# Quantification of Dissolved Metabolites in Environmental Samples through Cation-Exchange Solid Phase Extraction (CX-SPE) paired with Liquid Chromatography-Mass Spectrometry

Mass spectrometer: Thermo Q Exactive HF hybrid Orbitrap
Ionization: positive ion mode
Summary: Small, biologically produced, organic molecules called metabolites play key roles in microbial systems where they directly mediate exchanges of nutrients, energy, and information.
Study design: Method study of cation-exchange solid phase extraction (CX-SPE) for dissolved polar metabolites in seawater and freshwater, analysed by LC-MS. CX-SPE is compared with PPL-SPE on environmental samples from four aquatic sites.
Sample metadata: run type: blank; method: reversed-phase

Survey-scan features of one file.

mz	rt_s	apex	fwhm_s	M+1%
94.006	40	6.0e5	3	-
267.924	40	5.5e5	1	-
383.770	40	6.1e5	2	-
207.962	40	5.6e5	1	-
211.856	41	4.2e5	1	-
96.022	41	2.9e5	5	-
206.901	41	2.2e5	1	-
390.920	41	3.8e5	2	-
352.923	41	2.2e5	1	-
160.935	41	1.2e5	1	-
378.923	42	5.9e5	2	-
362.925	42	4.9e5	1	-
122.081	42	4.3e5	2	-
406.918	42	4.1e5	2	-
124.898	42	3.4e5	1	-
350.928	42	3.0e5	2	-
312.930	42	2.8e5	1	-
126.896	42	2.2e5	1	-
216.948	42	1.7e5	1	-
213.077	42	3.1e5	13	-
231.116	42	3.0e5	2	-
415.099	42	1.8e5	3	-
244.943	42	1.2e5	2	-
120.102	42	1.0e5	2	-
337.153	42	1.0e5	2	-
135.066	42	4.3e5	2	-
150.113	42	3.5e5	2	-
90.092	42	3.4e5	2	-
130.047	42	2.5e5	2	-
94.019	42	2.2e5	5	-
397.133	42	1.7e5	3	-
96.003	42	1.0e5	3	-
379.122	43	4.8e5	3	-
117.103	43	3.1e5	2	-
143.107	43	2.6e5	6	-
164.128	43	2.3e5	2	-
111.081	43	2.2e5	8	-
122.072	43	1.8e5	1	-
513.102	43	1.2e5	2	-
130.086	43	1.0e5	2	-
104.107	43	5.9e5	2	-
119.069	43	3.9e5	11	-
97.065	43	2.4e5	18	-
92.008	43	1.1e5	2	-
215.089	44	4.7e5	8	-
216.983	44	4.2e5	2	-
218.981	44	3.3e5	3	-
215.087	44	2.5e5	6	-
99.092	44	2.0e5	2	-
134.118	44	9.6e4	2	-
114.092	44	5.2e5	9	-
97.029	44	3.3e5	7	-
113.060	44	2.8e5	5	-
391.284	44	2.5e5	2	-
149.023	44	2.2e5	5	-
215.988	44	1.7e5	3	-
139.112	44	1.6e5	6	-
127.112	44	1.2e5	3	-
116.071	44	1.1e5	3	-
115.076	44	4.2e5	6	-
176.952	44	3.1e5	2	-
170.027	44	2.8e5	5	-
334.908	44	2.1e5	2	-
189.959	44	1.9e5	2	-
226.921	44	1.8e5	2	-
259.966	44	1.7e5	3	-
376.953	44	1.4e5	3	-
96.045	44	1.4e5	3	-
366.875	44	1.4e5	4	-
272.998	44	1.3e5	2	-
182.136	44	1.2e5	2	-
211.062	44	1.1e5	2	-
129.091	44	3.1e5	8	-
208.955	44	2.0e5	3	-
157.122	44	1.6e5	5	-
272.904	44	1.6e5	3	-
125.060	44	1.5e5	5	-
356.440	44	1.5e5	2	-
107.086	44	1.4e5	3	-
101.060	45	4.2e5	7	-
126.137	45	2.6e5	2	-
398.859	45	2.5e5	3	-
135.044	45	1.5e5	3	-
252.960	45	1.4e5	2	-
136.039	45	1.3e5	5	-
155.107	45	1.1e5	3	-
267.947	45	9.4e4	2	-
216.984	45	3.8e5	2	-
96.053	45	3.6e5	120	-
232.939	45	2.8e5	7	-
265.910	45	2.3e5	3	-
99.081	45	2.0e5	6	-
109.102	45	1.5e5	5	-
358.936	45	1.3e5	3	-
195.959	45	1.2e5	3	-
336.955	45	4.1e5	4	-
142.079	45	3.5e5	4	-
108.058	45	3.1e5	2	-
226.053	45	2.4e5	24	-
406.891	45	2.4e5	9	-
378.852	45	2.1e5	4	-
358.839	45	2.0e5	5	-
388.880	45	1.3e5	3	-
111.044	45	1.2e5	4	-
378.896	46	3.0e5	7	-
251.934	46	2.7e5	5	-
335.058	46	2.0e5	3	-
100.937	46	1.6e5	4	-
482.834	46	1.5e5	3	-
216.925	46	1.5e5	4	-
139.075	46	1.4e5	5	-
219.048	46	4.2e5	11	-
197.969	46	2.8e5	3	-
505.850	46	2.7e5	4	-
343.929	46	2.6e5	4	-
360.835	46	2.4e5	3	-
204.945	46	2.4e5	3	-
507.847	46	2.1e5	4	-
214.936	46	1.8e5	2	-
333.901	46	1.8e5	2	-
107.050	46	1.7e5	5	-
149.015	46	1.6e5	1	-
292.918	46	5.5e5	3	-
193.978	46	5.4e5	6	-
202.903	46	5.3e5	5	-
333.062	46	5.3e5	5	-
121.966	46	5.2e5	5	-
230.943	46	5.2e5	5	-
332.841	46	5.2e5	4	-
227.961	46	5.0e5	4	-
310.885	46	4.9e5	4	-
237.988	46	4.7e5	8	-
330.844	46	4.5e5	4	-
214.972	46	4.5e5	9	-
272.911	46	4.4e5	3	-
248.980	46	4.4e5	5	-
109.959	46	3.4e5	8	-
204.901	46	3.2e5	7	-
370.864	46	3.2e5	5	-
159.030	46	3.1e5	23	-
342.869	46	2.9e5	3	-
200.050	46	2.9e5	6	-
114.017	46	2.8e5	3	-
340.872	46	2.8e5	3	-
186.978	46	2.7e5	7	-
125.954	46	2.5e5	11	-
222.911	46	2.4e5	4	-
350.807	46	2.2e5	3	-
348.810	46	2.0e5	2	-
312.877	46	2.0e5	3	-
165.988	46	1.6e5	3	-
222.527	47	5.7e5	3	-
226.987	47	5.5e5	7	-
180.003	47	4.7e5	2	-
350.901	47	4.5e5	4	-
368.867	47	4.4e5	5	-
156.984	47	4.2e5	4	-
212.977	47	4.2e5	16	-
123.955	47	4.0e5	6	-
208.982	47	3.8e5	11	-
274.952	47	3.1e5	3	-
194.508	47	3.1e5	6	-
147.023	47	2.9e5	5	-
187.993	47	2.8e5	7	-
236.464	47	2.7e5	5	-
325.963	47	2.6e5	8	-
115.958	47	2.5e5	2	-
103.508	47	2.4e5	1	-
123.965	47	2.3e5	2	-
200.014	47	2.3e5	9	-
259.933	47	2.2e5	9	-
125.096	47	2.2e5	7	-
233.503	47	2.2e5	2	-
156.991	47	2.1e5	6	-
213.936	47	2.0e5	5	-
254.946	47	5.2e5	3	-
259.467	47	5.1e5	9	-
166.029	47	5.1e5	18	-
107.960	47	4.1e5	8	-
247.666	47	3.7e5	5	-
171.055	47	3.6e5	14	-
284.954	47	2.9e5	3	-
158.039	47	2.7e5	5	-
359.936	47	2.4e5	2	-
160.055	47	2.3e5	3	-
119.040	47	2.3e5	8	-
233.024	47	2.2e5	2	-
207.976	47	2.2e5	4	-
359.941	47	2.0e5	2	-
164.981	47	1.3e5	1	-
282.940	47	6.1e5	6	-
255.338	47	5.9e5	1	-
261.969	47	5.8e5	3	-
323.967	47	5.4e5	7	-
183.000	47	5.3e5	5	-
325.595	47	4.9e5	2	-
394.269	47	4.5e5	4	-
350.460	47	4.4e5	3	-
266.987	47	4.0e5	8	-
124.019	47	3.5e5	10	-
